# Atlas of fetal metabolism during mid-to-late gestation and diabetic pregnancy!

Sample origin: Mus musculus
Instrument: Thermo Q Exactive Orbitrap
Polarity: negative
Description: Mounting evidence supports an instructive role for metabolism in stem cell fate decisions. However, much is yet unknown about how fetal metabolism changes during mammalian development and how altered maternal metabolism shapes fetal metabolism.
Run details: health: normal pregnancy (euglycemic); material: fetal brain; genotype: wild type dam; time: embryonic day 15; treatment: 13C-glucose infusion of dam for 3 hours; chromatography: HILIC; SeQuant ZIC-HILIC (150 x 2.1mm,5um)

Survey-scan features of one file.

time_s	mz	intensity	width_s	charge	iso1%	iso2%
489	296.0817	3.9e4	21	-	-	-
489	267.0721	3.2e4	18	-	-	-
489	213.0159	3.1e4	15	-	-	-
492	174.0727	1.9e5	12	-	-	-
492	357.1061	1.9e5	18	-	-	-
492	178.0533	1.7e5	21	-	-	-
492	174.0568	1.6e5	24	-	-	-
492	343.1266	1.5e5	15	-	-	-
492	174.0519	1.4e5	24	-	-	-
492	96.9757	7.3e4	87	-	-	-
492	132.0330	4.2e4	15	-	-	-
492	182.9290	3.9e4	118	-	-	-
495	174.0243	1.9e5	22	-	-	-
495	315.0953	1.5e5	18	1	27	21
495	142.0496	8.8e4	31	-	-	-
495	196.0214	7.4e4	18	-	-	-
495	172.9570	6.6e4	59	-	-	-
495	341.1082	5.5e4	31	-	-	-
495	321.0867	3.0e4	34	-	-	-
495	269.0888	2.9e4	13	-	-	-
495	326.1098	2.4e4	13	-	-	-
498	131.0336	1.6e5	21	-	-	-
498	159.0286	1.3e5	18	-	-	-
498	670.1649	6.8e4	16	-	-	-
498	243.0979	5.5e4	19	-	-	-
498	236.0767	5.1e4	18	-	-	-
498	171.0646	5.1e4	58	-	-	-
498	319.0623	4.9e4	15	-	-	-
498	357.0818	4.0e4	15	-	-	-
498	634.1519	3.6e4	13	-	-	-
498	133.0260	3.4e4	19	-	-	-
498	324.0565	2.7e4	12	-	-	-
498	304.0779	2.7e4	15	-	-	-
498	392.0957	2.6e4	12	-	-	-
501	354.0717	1.5e5	19	-	-	-
501	307.0536	1.5e5	12	-	-	-
501	318.0588	1.0e5	15	-	-	-
501	131.9884	8.0e4	28	-	-	-
501	206.0119	6.8e4	19	-	-	-
501	385.0619	6.6e4	19	-	-	-
501	558.0627	6.1e4	19	-	-	-
501	620.1362	5.6e4	12	-	-	-
501	154.0110	4.6e4	19	-	-	-
501	170.9992	4.1e4	13	-	-	-
501	149.0330	3.7e4	65	-	-	-
501	481.0993	3.6e4	13	-	-	-
505	280.1033	2.0e5	22	-	-	-
505	549.0991	1.2e5	16	-	-	-
505	162.0395	1.1e5	22	-	-	-
505	659.1126	1.1e5	13	-	-	-
505	478.0890	1.1e5	19	-	-	-
505	248.9832	9.5e4	22	-	-	-
505	162.0219	6.9e4	16	-	-	-
505	194.0116	5.9e4	16	-	-	-
505	191.0277	5.0e4	26	-	-	-
505	191.0262	4.1e4	25	-	-	-
505	349.0394	4.1e4	13	-	-	-
505	80.9733	3.7e4	16	-	-	-
505	304.0603	3.6e4	19	-	-	-
505	296.0205	3.5e4	13	-	-	-
505	176.0195	3.2e4	16	-	-	-
505	445.0507	3.2e4	13	-	-	-
505	218.0301	3.1e4	25	-	-	-
505	472.0612	2.6e4	13	-	-	-
505	391.0319	2.5e4	13	-	-	-
505	144.0290	2.4e4	13	-	-	-
505	662.1221	2.3e4	13	-	-	-
505	191.0549	2.1e4	29	-	-	-
505	326.0752	1.9e4	13	-	-	-
507	229.0111	1.5e5	19	-	-	-
507	192.9872	1.2e5	16	-	-	-
507	274.1042	9.4e4	19	-	-	-
507	409.0424	9.2e4	19	-	-	-
507	171.0659	8.1e4	16	-	-	-
507	183.0307	7.7e4	16	-	-	-
507	224.0227	6.9e4	19	-	-	-
507	337.0408	5.6e4	29	-	-	-
507	355.0512	5.0e4	22	-	-	-
507	402.9855	4.6e4	13	-	-	-
507	408.0458	2.7e4	13	-	-	-
507	208.0455	2.6e4	53	-	-	-
507	404.9890	2.6e4	13	-	-	-
511	362.0311	1.1e5	19	-	-	-
511	495.0411	1.1e5	19	-	-	-
511	427.0523	1.0e5	16	-	-	-
511	598.0345	9.6e4	16	-	-	-
511	203.0663	7.7e4	22	-	-	-
511	190.9484	6.5e4	25	-	-	-
511	385.0514	6.2e4	16	-	-	-
511	260.0229	6.2e4	25	-	-	-
511	144.0051	6.1e4	25	-	-	-
511	191.0469	5.8e4	38	-	-	-
511	313.0035	5.6e4	38	-	-	-
511	190.9889	5.6e4	35	-	-	-
511	698.1349	5.5e4	13	-	-	-
511	191.0876	5.2e4	35	-	-	-
511	393.0942	5.2e4	16	-	-	-
511	294.9930	3.1e4	26	-	-	-
511	129.0334	2.8e4	38	-	-	-
511	208.9493	2.7e4	16	-	-	-
511	129.0015	2.7e4	35	-	-	-
511	208.9952	2.6e4	22	-	-	-
511	209.0614	2.3e4	19	-	-	-
511	209.1082	2.2e4	22	-	-	-
511	150.9933	2.0e4	16	-	-	-
514	166.0134	1.4e5	25	-	-	-
514	628.0558	1.2e5	16	-	-	-
514	182.8969	1.1e5	28	-	-	-
514	515.0542	1.1e5	16	-	-	-
514	120.9795	9.9e4	16	-	-	-
514	533.0650	9.2e4	16	1	51	-
514	182.9354	9.2e4	80	-	-	-
514	229.0823	8.5e4	25	-	-	-
514	146.9811	6.2e4	29	-	-	-
514	130.0609	6.2e4	22	-	-	-
514	425.7863	5.5e4	13	-	-	-
514	517.1106	4.8e4	13	-	-	-
514	426.0456	4.1e4	16	-	-	-
514	839.0905	4.0e4	13	-	-	-
514	326.0379	3.6e4	13	-	-	-
514	128.9791	3.5e4	29	-	-	-
514	789.1386	3.5e4	16	-	-	-
514	399.0411	2.9e4	19	-	-	-
514	94.9546	2.7e4	87	-	-	-
514	372.9701	2.2e4	16	-	-	-
517	258.0380	1.9e5	23	-	-	-
517	316.0337	1.9e5	20	-	-	-
517	232.0097	1.5e5	16	-	-	-
517	171.0400	1.4e5	23	-	-	-
517	817.1090	1.4e5	16	-	-	-
517	612.0928	1.3e5	20	1	35	-
517	448.0035	1.1e5	20	-	-	-
517	182.9885	1.0e5	38	-	-	-
517	290.9672	8.3e4	20	-	-	-
517	853.0502	8.0e4	13	-	-	-
517	503.9982	7.0e4	16	-	-	-
517	447.9900	6.9e4	20	-	-	-
517	430.0348	6.2e4	23	-	-	-
517	431.0376	6.1e4	23	-	-	-
517	319.0428	5.7e4	16	-	-	-
517	191.9962	5.3e4	25	-	-	-
517	147.0085	5.2e4	32	-	-	-
517	212.5065	4.5e4	19	-	-	-
517	147.0226	4.5e4	22	-	-	-
517	211.0247	4.2e4	16	-	-	-
517	117.0033	4.0e4	16	-	-	-
517	454.5707	3.9e4	13	-	-	-
517	116.9842	3.9e4	16	-	-	-
517	147.0238	3.8e4	20	-	-	-
517	390.9809	3.7e4	29	-	-	-
517	417.0514	3.0e4	13	-	-	-
517	151.5195	2.5e4	13	-	-	-
517	106.5059	2.2e4	13	-	-	-
520	115.0491	2.1e5	32	-	-	-
520	168.9896	2.0e5	19	1	13	-
520	73.0281	1.2e5	26	-	-	-
520	189.0506	7.8e4	26	-	-	-
520	171.9996	6.3e4	16	-	-	-
520	364.0269	6.0e4	16	-	-	-
520	150.0387	5.3e4	19	-	-	-
520	400.0549	5.0e4	20	-	-	-
520	74.0314	4.0e4	13	-	-	-
520	184.9874	3.6e4	56	-	-	-
520	769.0742	3.6e4	13	-	-	-
520	210.1068	3.3e4	16	-	-	-
520	364.9841	3.1e4	22	-	-	-
520	192.0127	2.9e4	29	-	-	-
520	94.9892	2.5e4	44	-	-	-
520	382.9950	2.4e4	22	-	-	-
520	158.0809	1.5e4	22	-	-	-
524	351.0468	2.2e5	16	-	-	-
524	243.0268	1.8e5	22	-	-	-
524	193.0269	1.7e5	35	-	-	-
524	567.0396	1.1e5	19	-	-	-
524	492.0656	1.0e5	13	-	-	-
524	312.0250	5.6e4	16	-	-	-
524	202.0712	5.5e4	32	-	-	-
524	464.0465	5.0e4	13	-	-	-
524	91.0298	2.8e4	293	-	-	-
524	224.0821	2.4e4	44	-	-	-
524	117.0217	2.4e4	13	-	-	-
524	95.0038	2.3e4	47	-	-	-
527	398.1294	1.2e5	22	1	14	-
527	182.9908	1.0e5	13	-	-	-
527	708.0590	9.7e4	16	-	-	-
527	182.9548	7.6e4	109	-	-	-
527	849.0782	6.0e4	13	-	-	-
527	350.0488	4.0e4	19	-	-	-
527	94.9916	3.0e4	50	-	-	-
527	990.0951	3.0e4	13	-	-	-
527	134.9599	2.6e4	60	-	-	-
527	330.0703	2.6e4	13	-	-	-
527	105.9345	2.1e4	47	-	-	-
530	161.9925	1.9e5	19	-	-	-
530	139.9898	1.7e5	13	-	-	-
530	140.0323	1.1e5	16	-	-	-
530	139.9873	9.2e4	25	-	-	-
530	182.9377	8.0e4	25	-	-	-
530	323.0771	6.5e4	25	-	-	-
530	223.9932	5.7e4	19	-	-	-
530	467.0900	4.7e4	16	-	-	-
530	180.0033	4.7e4	19	-	-	-
530	302.9999	4.1e4	13	-	-	-
530	539.1482	3.7e4	13	-	-	-
530	464.0956	3.6e4	13	-	-	-
530	78.9654	3.5e4	13	-	-	-
530	318.9771	2.7e4	13	-	-	-
530	282.0272	2.5e4	13	-	-	-
533	347.0389	2.0e5	22	1	30	14
533	340.9967	1.5e5	16	-	-	-
533	103.0297	1.3e5	16	-	-	-
533	141.0076	1.3e5	19	-	-	-
533	260.0883	1.0e5	16	-	-	-
533	351.0989	1.0e5	22	-	-	-
533	585.0517	1.0e5	16	-	-	-
533	295.0808	8.5e4	19	-	-	-
533	149.0264	8.5e4	16	-	-	-
533	726.0694	8.1e4	13	-	-	-
533	447.0947	8.0e4	25	-	-	-
533	161.0077	6.3e4	19	-	-	-
533	195.9683	5.7e4	19	-	-	-
533	179.9905	5.6e4	22	-	-	-
533	172.0240	5.2e4	31	-	-	-
533	464.0045	4.0e4	13	-	-	-
533	317.1460	4.0e4	12	-	-	-
533	160.0237	2.9e4	53	-	-	-
533	118.9972	2.2e4	22	-	-	-
533	93.0332	1.9e4	38	-	-	-
536	266.0877	2.2e5	22	-	-	-
536	167.9961	2.1e5	19	-	-	-
536	253.0494	1.9e5	28	1	17	-
536	661.0448	1.4e5	13	-	-	-
536	407.1063	1.4e5	13	-	-	-
536	233.0772	1.3e5	22	-	-	-
536	303.0940	1.3e5	22	-	-	-
536	201.0507	8.5e4	16	-	-	-
536	295.9657	8.0e4	12	-	-	-
536	140.0345	6.8e4	13	-	-	-
536	276.0831	6.5e4	16	-	-	-
536	274.1405	5.4e4	22	-	-	-
536	177.0394	5.1e4	25	-	-	-
536	184.0603	2.7e4	50	-	-	-
536	296.0075	2.4e4	16	-	-	-
539	221.0593	1.9e5	19	-	-	-
539	400.9887	1.8e5	12	-	-	-
539	297.9549	1.8e5	12	-	-	-
539	364.0644	1.7e5	12	-	-	-
539	219.9772	1.6e5	28	-	-	-
539	246.0725	1.4e5	16	-	-	-
539	140.0169	1.3e5	25	-	-	-
539	520.0256	1.3e5	12	-	-	-
539	240.0177	1.1e5	19	-	-	-
539	163.0237	9.3e4	44	-	-	-
539	342.0562	7.8e4	19	-	-	-
539	379.0681	7.6e4	16	-	-	-
539	105.0179	5.7e4	60	-	-	-
539	231.0266	5.5e4	13	-	-	-
539	184.8943	3.5e4	22	-	-	-
539	78.9391	3.3e4	19	-	-	-
539	113.0231	2.8e4	57	-	-	-
543	355.0097	2.1e5	15	-	-	-
543	178.9910	2.0e5	15	-	-	-
543	284.0220	2.0e5	15	-	-	-
543	291.0118	1.8e5	12	-	-	-
543	103.0023	1.6e5	22	-	-	-
543	259.9701	1.6e5	15	-	-	-
543	476.9835	1.5e5	12	-	-	-
543	394.0666	1.4e5	18	-	-	-
543	618.0023	1.4e5	12	-	-	-
543	96.9581	1.2e5	9	-	-	-
543	252.9237	1.2e5	12	-	-	-
543	715.9793	1.2e5	9	-	-	-
543	179.1166	1.2e5	16	-	-	-
543	287.9945	9.0e4	12	-	-	-
543	252.0385	7.7e4	15	-	-	-
543	96.9755	7.4e4	12	-	-	-
543	362.9955	7.1e4	15	-	-	-
543	396.0821	5.8e4	15	-	-	-
543	318.9877	5.7e4	16	-	-	-
543	335.1006	5.2e4	15	-	-	-
543	179.0370	4.7e4	15	-	-	-
543	440.0329	4.5e4	12	-	-	-
543	445.0174	4.4e4	15	-	-	-
543	96.9631	4.0e4	22	-	-	-
543	311.1682	3.7e4	31	-	-	-
543	325.1837	3.3e4	44	-	-	-
543	357.9350	2.5e4	18	-	-	-
543	416.9645	2.3e4	15	-	-	-
546	357.9467	1.8e5	22	-	-	-
546	326.9880	1.7e5	12	-	-	-
546	117.0087	1.5e5	12	-	-	-
546	574.9602	1.4e5	12	-	-	-
546	359.1188	1.4e5	18	-	-	-
546	672.9370	1.2e5	12	-	-	-
546	455.9239	1.2e5	18	-	-	-
546	194.9750	1.2e5	15	-	-	-
546	122.9055	1.1e5	15	-	-	-
546	96.9711	1.1e5	25	-	-	-
546	268.9828	1.1e5	15	-	-	-
546	272.9235	1.1e5	18	-	-	-
546	314.8796	1.1e5	28	-	-	-
546	523.9977	1.1e5	18	-	-	-
546	431.0355	1.0e5	15	-	-	-
546	133.0278	1.0e5	25	-	-	-
546	255.9121	8.5e4	18	-	-	-
546	420.0208	8.2e4	12	-	-	-
546	201.0370	6.8e4	25	-	-	-
546	176.8722	6.6e4	12	-	-	-
546	194.9077	5.8e4	12	-	-	-
546	770.9142	5.5e4	12	-	-	-
546	96.9551	5.5e4	18	-	-	-
546	377.9210	5.4e4	15	-	-	-
546	292.7882	5.2e4	15	-	-	-
546	225.0607	4.9e4	18	-	-	-
546	219.0354	4.8e4	22	-	-	-
546	139.0056	4.4e4	25	-	-	-
546	235.0130	4.2e4	28	-	-	-
546	176.9410	4.0e4	18	-	-	-
546	382.9951	3.9e4	12	-	-	-
546	256.9169	3.0e4	22	-	-	-
546	206.0660	2.9e4	15	-	-	-
546	159.0286	2.6e4	15	-	-	-
549	262.0321	2.2e5	25	-	-	-
549	433.9415	2.1e5	18	-	-	-
549	179.1193	2.1e5	19	-	-	-
549	158.9240	1.9e5	18	-	-	-
549	363.0187	1.8e5	19	-	-	-
549	360.0087	1.7e5	22	1	32	-
549	387.1167	1.7e5	18	-	-	-
549	531.9180	1.6e5	19	-	-	-
549	98.9725	1.5e5	25	-	-	-
549	135.9437	1.2e5	22	-	-	-
549	398.9545	1.2e5	12	-	-	-
549	179.0614	1.0e5	22	-	-	-
549	178.9391	9.8e4	15	-	-	-
549	132.9910	9.7e4	15	-	-	-
549	179.0291	8.3e4	22	-	-	-
549	336.8702	7.7e4	15	-	-	-
549	256.9095	6.5e4	15	-	-	-
549	318.8597	6.5e4	19	-	-	-
549	553.9005	5.8e4	16	-	-	-
549	261.0374	5.5e4	15	-	-	-
549	179.0864	5.4e4	18	-	-	-
549	125.0230	5.0e4	22	-	-	-
549	137.9392	4.6e4	22	-	-	-
549	394.8454	4.0e4	22	-	-	-
549	406.0336	3.8e4	34	-	-	-
549	239.0764	3.6e4	18	-	-	-
549	141.0175	3.6e4	25	-	-	-
549	496.9308	3.2e4	16	-	-	-
552	512.8213	2.2e5	19	-	-	-
552	134.0577	2.1e5	19	-	-	-
552	320.0663	2.1e5	15	-	-	-
552	323.0692	1.8e5	15	-	-	-
552	454.9751	1.7e5	19	1	25	-
552	135.0611	1.6e5	16	-	-	-
552	299.0143	1.5e5	28	-	-	-
552	96.9716	1.3e5	22	-	-	-
552	414.8450	1.2e5	22	-	-	-
552	560.1388	1.1e5	19	-	-	-
552	432.8555	1.1e5	22	-	-	-
552	488.8761	1.0e5	16	-	-	-
552	134.0103	9.8e4	12	-	-	-
552	308.0570	9.8e4	34	-	-	-
552	396.9908	8.4e4	25	-	-	-
552	203.0662	7.9e4	19	-	-	-
552	324.0727	7.2e4	15	-	-	-
552	629.8948	5.8e4	12	-	-	-
552	651.8769	5.8e4	19	-	-	-
552	264.0390	5.2e4	22	-	-	-
552	198.9167	5.0e4	28	-	-	-
552	185.0265	4.1e4	136	-	-	-
552	78.9761	3.0e4	38	-	-	-
552	280.0352	2.5e4	25	-	-	-
555	364.9437	1.8e5	16	-	-	-
555	231.9937	1.6e5	19	-	-	-
555	118.0123	1.6e5	13	-	-	-
555	543.0290	1.2e5	13	-	-	-
555	195.0159	1.1e5	22	-	-	-
555	274.0250	1.1e5	13	-	-	-
555	232.9972	1.0e5	22	-	-	-
555	137.0237	9.2e4	19	-	-	-
555	610.7980	9.2e4	19	-	-	-
555	96.9785	7.9e4	41	-	-	-
555	510.8601	7.0e4	22	-	-	-
555	641.0054	6.3e4	13	-	-	-
555	738.9827	6.2e4	16	-	-	-
555	237.9801	6.1e4	13	-	-	-
555	367.9536	5.4e4	13	-	-	-
555	312.9769	5.1e4	19	-	-	-
555	72.9916	5.0e4	22	-	-	-
555	308.9914	4.1e4	13	-	-	-
555	386.9705	3.9e4	19	-	-	-
555	460.9955	3.7e4	12	-	-	-
555	94.9902	3.1e4	58	-	-	-
555	351.0369	3.1e4	13	-	-	-
555	96.9612	2.3e4	22	-	-	-
555	102.0628	2.2e4	457	-	-	-
558	388.0125	1.2e5	16	-	-	-
558	389.0157	1.2e5	16	-	-	-
